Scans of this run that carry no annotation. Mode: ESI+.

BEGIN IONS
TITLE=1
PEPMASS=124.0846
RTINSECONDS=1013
124.0874 100
122.0971 22
84.9602 5
END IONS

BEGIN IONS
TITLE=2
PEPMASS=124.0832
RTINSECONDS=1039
124.0871 100
122.0962 23
83.0600 7
END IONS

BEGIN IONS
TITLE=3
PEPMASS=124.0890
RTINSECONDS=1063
124.0872 100
122.0964 18
83.0602 6
END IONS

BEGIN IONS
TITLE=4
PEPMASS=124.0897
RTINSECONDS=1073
124.0871 100
122.0967 21
83.0611 5
END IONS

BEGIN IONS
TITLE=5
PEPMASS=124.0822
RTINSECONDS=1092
122.0963 100
83.0604 30
82.0648 24
END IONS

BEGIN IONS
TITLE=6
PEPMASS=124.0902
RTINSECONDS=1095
124.0871 100
122.0966 25
83.0604 5
END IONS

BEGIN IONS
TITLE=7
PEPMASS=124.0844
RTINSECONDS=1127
124.0871 100
122.0964 28
83.0603 5
END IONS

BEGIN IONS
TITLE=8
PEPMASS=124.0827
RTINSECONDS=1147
122.0960 100
83.0597 14
END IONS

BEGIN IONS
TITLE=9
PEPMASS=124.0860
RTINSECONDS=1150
124.0869 100
122.0966 37
END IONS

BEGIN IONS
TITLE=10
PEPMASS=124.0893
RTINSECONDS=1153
124.0871 100
122.0965 25
83.0606 6
106.0649 3
END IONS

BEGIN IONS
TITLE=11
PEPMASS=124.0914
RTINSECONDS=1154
122.0966 100
83.0602 20
106.0654 11
END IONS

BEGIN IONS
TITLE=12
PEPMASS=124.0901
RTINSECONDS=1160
124.0872 100
122.0964 29
83.0601 5
END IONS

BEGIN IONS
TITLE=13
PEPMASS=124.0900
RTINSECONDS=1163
124.0871 100
122.0968 25
83.0601 5
79.0536 3
END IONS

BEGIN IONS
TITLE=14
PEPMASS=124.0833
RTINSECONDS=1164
124.0870 100
122.0964 29
83.0605 7
106.0654 3
END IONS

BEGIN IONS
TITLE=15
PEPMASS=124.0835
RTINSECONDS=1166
124.0867 100
122.0962 22
83.0604 6
82.0649 3
END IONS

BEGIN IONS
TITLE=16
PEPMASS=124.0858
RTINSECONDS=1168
124.0869 100
122.0964 29
83.0603 5
106.0648 3
END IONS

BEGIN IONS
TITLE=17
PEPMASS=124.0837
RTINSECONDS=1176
124.0871 100
122.0964 39
83.0603 4
106.0657 4
END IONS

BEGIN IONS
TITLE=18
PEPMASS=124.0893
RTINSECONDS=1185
124.0868 100
122.0962 30
83.0604 6
106.0650 3
END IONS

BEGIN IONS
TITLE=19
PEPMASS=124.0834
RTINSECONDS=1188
124.0869 100
122.0963 26
83.0602 5
END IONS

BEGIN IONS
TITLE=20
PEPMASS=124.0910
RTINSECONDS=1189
122.0965 100
106.0654 12
END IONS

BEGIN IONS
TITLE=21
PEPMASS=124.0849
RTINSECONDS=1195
124.0868 100
122.0963 43
83.0602 5
END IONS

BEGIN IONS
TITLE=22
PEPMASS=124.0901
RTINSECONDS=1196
124.0869 100
122.0965 30
83.0605 6
82.0654 4
106.0643 3
END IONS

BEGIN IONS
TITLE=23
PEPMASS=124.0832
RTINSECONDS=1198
124.0869 100
122.0965 31
83.0600 5
END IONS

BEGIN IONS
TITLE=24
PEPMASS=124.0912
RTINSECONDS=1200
122.0965 100
83.0599 15
79.0541 12
END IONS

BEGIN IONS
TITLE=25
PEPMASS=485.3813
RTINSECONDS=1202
485.3800 100
END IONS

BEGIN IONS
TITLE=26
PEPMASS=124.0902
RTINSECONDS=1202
124.0869 100
122.0965 32
83.0602 5
END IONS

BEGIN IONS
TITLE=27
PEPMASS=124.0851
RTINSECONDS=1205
124.0870 100
122.0964 38
83.0603 6
106.0655 3
END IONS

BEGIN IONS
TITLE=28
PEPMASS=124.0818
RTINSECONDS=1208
122.0966 100
83.0605 12
106.0648 12
END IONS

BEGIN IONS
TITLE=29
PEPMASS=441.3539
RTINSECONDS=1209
441.3547 100
END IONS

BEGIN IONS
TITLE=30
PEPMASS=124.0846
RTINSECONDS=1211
124.0870 100
122.0960 32
106.0643 4
END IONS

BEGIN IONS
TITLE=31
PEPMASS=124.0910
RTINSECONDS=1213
122.0961 100
83.0597 14
106.0647 11
END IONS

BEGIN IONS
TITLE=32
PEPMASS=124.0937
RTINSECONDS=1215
122.0963 100
83.0605 22
106.0655 9
END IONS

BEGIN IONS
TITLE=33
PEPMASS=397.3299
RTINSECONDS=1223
397.3291 100
END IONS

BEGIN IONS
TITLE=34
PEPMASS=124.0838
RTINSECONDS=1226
124.0869 100
122.0965 31
83.0608 4
106.0648 3
82.0647 2
END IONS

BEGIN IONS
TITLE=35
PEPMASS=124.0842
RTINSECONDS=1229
124.0870 100
122.0963 28
83.0602 5
79.0538 3
77.0387 3
END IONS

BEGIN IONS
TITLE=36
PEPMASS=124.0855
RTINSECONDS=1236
124.0869 100
122.0961 34
82.0650 5
83.0603 4
106.0653 3
END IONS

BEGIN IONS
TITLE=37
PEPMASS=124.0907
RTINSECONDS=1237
124.0869 100
122.0962 40
83.0602 5
106.0646 3
END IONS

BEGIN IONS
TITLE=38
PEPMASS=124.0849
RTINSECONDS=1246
124.0869 100
122.0964 32
83.0603 6
79.0540 3
END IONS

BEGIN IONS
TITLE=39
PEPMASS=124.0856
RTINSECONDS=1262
124.0869 100
122.0963 25
83.0602 6
106.0649 2
END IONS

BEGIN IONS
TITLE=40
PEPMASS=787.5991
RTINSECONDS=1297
787.5985 100
786.0315 13
785.5308 11
226.9521 10
90.9767 6
END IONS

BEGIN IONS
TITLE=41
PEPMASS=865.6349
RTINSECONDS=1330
865.6298 100
611.4050 6
563.4058 5
END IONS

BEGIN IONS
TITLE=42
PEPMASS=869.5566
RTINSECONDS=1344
869.5569 100
487.2477 33
593.2746 30
461.2316 18
459.2177 18
488.2527 14
591.2586 14
460.2243 13
473.2334 12
445.2370 12
533.2518 12
594.2800 11
531.2365 11
592.2628 10
474.2386 9
459.2545 9
867.6395 9
444.2288 8
226.9505 8
445.2001 7
472.2245 7
433.2390 7
532.2430 6
429.2065 6
458.2460 6
431.1855 5
90.9761 5
446.2095 5
END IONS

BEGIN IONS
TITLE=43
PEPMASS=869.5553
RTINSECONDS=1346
869.5554 100
487.2480 42
593.2736 21
459.2173 19
591.2590 16
460.2235 15
488.2515 15
473.2310 15
594.2769 11
445.2367 11
592.2634 10
531.2390 10
461.2309 10
444.2297 9
533.2529 9
459.2539 8
532.2429 8
474.2390 7
430.2124 7
475.2448 6
433.2363 6
458.2444 6
460.2554 6
445.2010 5
489.2280 5
446.2416 5
446.2063 5
429.2057 5
END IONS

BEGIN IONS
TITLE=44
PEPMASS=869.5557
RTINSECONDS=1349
869.5554 100
487.2482 54
591.2593 20
593.2738 20
488.2514 16
459.2166 16
473.2321 16
531.2374 15
460.2226 14
474.2382 13
459.2527 11
445.2371 11
533.2526 10
532.2425 9
444.2290 9
461.2311 9
592.2639 8
472.2251 7
594.2778 7
445.1997 6
489.2275 6
475.2439 6
429.2064 6
430.2133 6
458.2449 5
433.2372 5
503.2424 5
446.2425 4
END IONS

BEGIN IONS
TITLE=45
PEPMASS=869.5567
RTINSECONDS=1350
869.5553 100
487.2479 53
488.2514 19
473.2321 19
591.2590 18
459.2172 17
593.2728 17
459.2528 14
531.2379 13
474.2378 13
445.2368 13
444.2295 12
460.2230 11
592.2628 9
461.2304 8
532.2427 8
594.2768 7
472.2250 7
533.2520 6
460.2571 6
489.2268 6
503.2424 5
458.2446 5
429.2048 5
475.2450 5
433.2379 5
446.2414 4
430.2121 4
END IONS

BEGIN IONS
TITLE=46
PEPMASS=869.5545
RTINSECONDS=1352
869.5552 100
487.2479 51
488.2509 20
591.2587 17
473.2314 17
593.2729 14
459.2169 14
459.2529 12
531.2371 12
445.2357 12
474.2380 11
444.2298 10
460.2234 9
592.2631 9
472.2247 7
532.2435 7
461.2303 6
594.2783 5
533.2516 5
429.2063 5
489.2273 5
503.2430 5
475.2451 4
446.2422 4
458.2454 4
460.2579 4
430.2126 4
445.2003 4
END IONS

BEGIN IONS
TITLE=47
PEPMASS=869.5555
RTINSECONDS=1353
869.5558 100
487.2481 52
488.2519 19
591.2593 18
473.2325 16
459.2166 12
593.2734 12
445.2366 12
474.2385 12
459.2528 11
444.2290 11
531.2377 10
592.2626 9
460.2233 8
532.2433 7
472.2242 7
461.2296 6
503.2428 5
533.2520 5
430.2135 5
475.2443 5
489.2271 5
458.2448 5
446.2423 5
460.2566 4
594.2768 4
429.2066 4
431.2207 4
END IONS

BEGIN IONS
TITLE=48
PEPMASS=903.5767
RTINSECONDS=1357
625.2643 100
503.2435 66
465.2273 51
885.5505 46
537.2488 42
451.2118 40
626.2674 39
420.2300 32
421.2371 31
886.5535 30
538.2540 30
493.2589 26
504.2472 24
523.2325 21
488.2193 20
405.2070 19
466.2316 17
565.2442 16
478.2350 15
434.2446 14
521.2536 14
607.2535 13
452.2159 12
491.2062 11
479.2419 11
494.2627 10
887.5574 9
477.2272 9
END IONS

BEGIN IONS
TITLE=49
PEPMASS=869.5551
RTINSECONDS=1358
869.5557 100
487.2483 56
488.2517 22
473.2320 19
591.2586 19
445.2366 13
459.2529 13
531.2374 13
474.2385 13
444.2297 11
459.2165 11
592.2627 9
532.2430 8
460.2227 8
472.2249 8
593.2722 6
429.2066 6
446.2419 6
489.2271 5
475.2450 5
430.2131 5
458.2447 5
503.2423 5
460.2561 4
461.2301 4
533.2506 4
485.2333 4
431.2201 3
END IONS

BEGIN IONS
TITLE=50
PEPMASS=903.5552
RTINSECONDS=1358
903.5607 100
625.2639 70
503.2432 37
885.5504 32
537.2488 28
626.2675 28
465.2277 27
886.5529 22
451.2114 21
538.2544 19
420.2299 16
421.2368 16
493.2588 15
504.2461 14
565.2431 12
523.2325 12
405.2067 11
488.2185 10
466.2312 9
478.2348 9
607.2535 9
521.2536 8
452.2149 7
433.2381 7
627.2702 7
434.2446 6
887.5568 6
624.2563 6
END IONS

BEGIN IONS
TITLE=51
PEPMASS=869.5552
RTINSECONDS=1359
869.5568 100
487.2484 54
591.2594 18
488.2520 17
473.2323 16
445.2368 13
459.2535 11
474.2390 11
459.2173 11
531.2383 11
444.2297 10
532.2437 8
592.2630 7
472.2247 7
460.2227 7
593.2740 6
429.2065 6
430.2131 5
489.2274 5
446.2422 5
458.2453 4
460.2566 4
503.2431 4
461.2299 4
475.2459 4
489.2546 3
431.2209 3
445.2012 3
END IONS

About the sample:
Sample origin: Pseudo-nitzschia multistriata
Instrument: Bruker Daltonics maXis series
Medium: artificial sea water
Material: cell pellet endo-metabolites
Data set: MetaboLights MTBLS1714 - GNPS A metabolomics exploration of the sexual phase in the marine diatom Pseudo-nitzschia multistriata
